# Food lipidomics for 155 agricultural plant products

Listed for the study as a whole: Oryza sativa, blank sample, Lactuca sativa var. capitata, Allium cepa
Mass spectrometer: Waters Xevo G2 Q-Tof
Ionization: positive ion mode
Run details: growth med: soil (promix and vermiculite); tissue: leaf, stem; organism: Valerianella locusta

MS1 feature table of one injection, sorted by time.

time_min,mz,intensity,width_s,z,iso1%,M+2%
11.51,241.2044,4.3e2,2,-,-,-
11.52,714.5041,5.0e2,6,-,-,-
11.53,782.5724,3.0e2,1,-,-,-
11.53,241.2010,4.5e2,4,-,-,-
11.53,758.5720,4.3e2,4,-,-,-
11.53,129.1033,4.2e2,4,-,-,-
11.53,279.1579,4.1e2,3,-,-,-
11.53,167.0383,3.8e2,2,-,-,-
11.53,279.1614,4.6e2,2,-,-,-
11.53,780.5653,3.8e2,2,-,-,-
11.53,427.3760,2.9e2,2,-,-,-
11.54,895.5438,2.8e2,4,-,-,-
11.55,690.5191,5.7e2,8,-,-,-
11.55,688.4892,3.6e2,9,-,-,-
11.55,1378.1509,3.4e2,3,-,-,-
11.55,111.0920,2.8e2,3,-,-,-
11.56,149.0236,1.1e3,19,-,-,-
11.56,756.5519,3.0e2,6,-,-,-
11.56,190.9629,6.6e2,4,-,-,-
11.56,758.5612,4.1e2,2,-,-,-
11.56,691.5270,2.7e2,3,-,-,-
11.56,872.5959,5.5e2,1,-,-,-
11.57,157.1294,3.4e2,2,-,-,-
11.57,872.5540,6.0e2,1,-,-,-
11.58,170.1294,1.1e3,26,-,-,-
11.59,167.0363,3.8e2,1,-,-,-
11.59,893.5609,3.8e2,5,-,-,-
11.59,756.5639,3.2e2,1,-,-,-
11.59,327.0811,2.8e2,2,-,-,-
11.60,690.5076,4.7e2,4,-,-,-
11.60,759.5757,4.4e2,1,-,-,-
11.60,392.2861,4.4e2,2,-,-,-
11.60,872.5737,6.4e2,2,-,-,-
11.60,147.9379,3.2e2,2,-,-,-
11.60,171.1512,4.3e2,2,-,-,-
11.60,894.5174,2.8e2,3,-,-,-
11.61,279.1585,3.2e2,3,-,-,-
11.61,758.5840,2.8e2,2,-,-,-
11.61,691.5052,2.7e2,3,-,-,-
11.62,536.4352,4.5e2,2,-,-,-
11.62,893.5342,4.4e2,2,-,-,-
11.62,894.5491,3.7e2,2,-,-,-
11.63,157.1313,5.6e2,1,-,-,-
11.63,338.3451,4.3e2,2,-,-,-
11.63,169.1351,4.3e2,2,-,-,-
11.63,392.2937,2.7e2,2,-,-,-
11.64,893.5459,6.2e2,4,-,-,-
11.64,129.1012,4.0e2,2,-,-,-
11.64,758.5733,2.7e2,2,-,-,-
11.65,873.5801,4.7e2,2,-,-,-
11.65,427.3830,2.9e2,4,-,-,-
11.66,163.1500,2.8e2,2,-,-,-
11.66,894.5348,2.8e2,2,-,-,-
11.66,756.5498,3.6e2,2,-,-,-
11.67,690.4946,5.4e2,2,-,-,-
11.67,129.1055,3.5e2,3,-,-,-
11.67,114.0932,3.0e2,2,-,-,-
11.67,712.4917,2.9e2,2,-,-,-
11.68,872.5944,5.7e2,4,-,-,-
11.69,758.5694,4.7e2,2,-,-,-
11.69,149.9323,8.6e2,8,-,-,-
11.69,536.4388,8.6e2,2,-,-,-
11.69,190.9585,1.0e3,8,-,-,-
11.69,392.2922,4.5e2,2,-,-,-
11.69,111.0922,4.0e2,8,-,-,-
11.69,719.4688,3.4e2,2,-,-,-
11.70,188.9598,7.9e2,1,-,-,-
11.70,780.5226,3.7e2,2,-,-,-
11.70,129.0982,3.3e2,2,-,-,-
11.70,892.5310,3.0e2,2,-,-,-
11.70,241.2029,5.8e2,2,-,-,-
11.71,391.2829,1.5e3,2,-,-,-
11.71,279.1636,5.4e2,3,-,-,-
11.71,691.5047,4.1e2,1,-,-,-
11.71,207.1550,3.3e2,3,-,-,-
11.72,169.1372,5.0e2,1,-,-,-
11.72,167.0308,3.8e2,2,-,-,-
11.72,171.1497,3.8e2,5,-,-,-
11.72,758.5777,2.9e2,3,-,-,-
11.72,149.9350,4.8e2,2,-,-,-
11.72,392.2884,4.9e2,3,-,-,-
11.72,190.9518,3.6e2,2,-,-,-
11.74,893.5249,4.0e2,3,-,-,-
11.74,149.9307,1.3e3,2,-,-,-
11.74,894.5549,3.6e2,2,-,-,-
11.74,207.1632,3.2e2,4,-,-,-
11.75,893.5489,3.8e2,2,-,-,-
11.75,719.4566,3.2e2,1,-,-,-
11.75,279.1548,3.2e2,4,-,-,-
11.77,872.5686,6.7e2,2,-,-,-
11.77,714.5181,3.6e2,2,-,-,-
11.77,338.3445,3.1e2,2,-,-,-
11.77,118.0895,4.2e2,9,-,-,-
11.77,537.4330,3.6e2,1,-,-,-
11.77,909.5284,3.1e2,2,-,-,-
11.78,188.9583,8.6e2,6,-,-,-
11.78,536.4216,2.7e2,2,-,-,-
11.78,241.2006,3.0e2,2,-,-,-
11.79,151.1254,3.8e2,1,-,-,-
11.79,893.5314,3.5e2,2,-,-,-
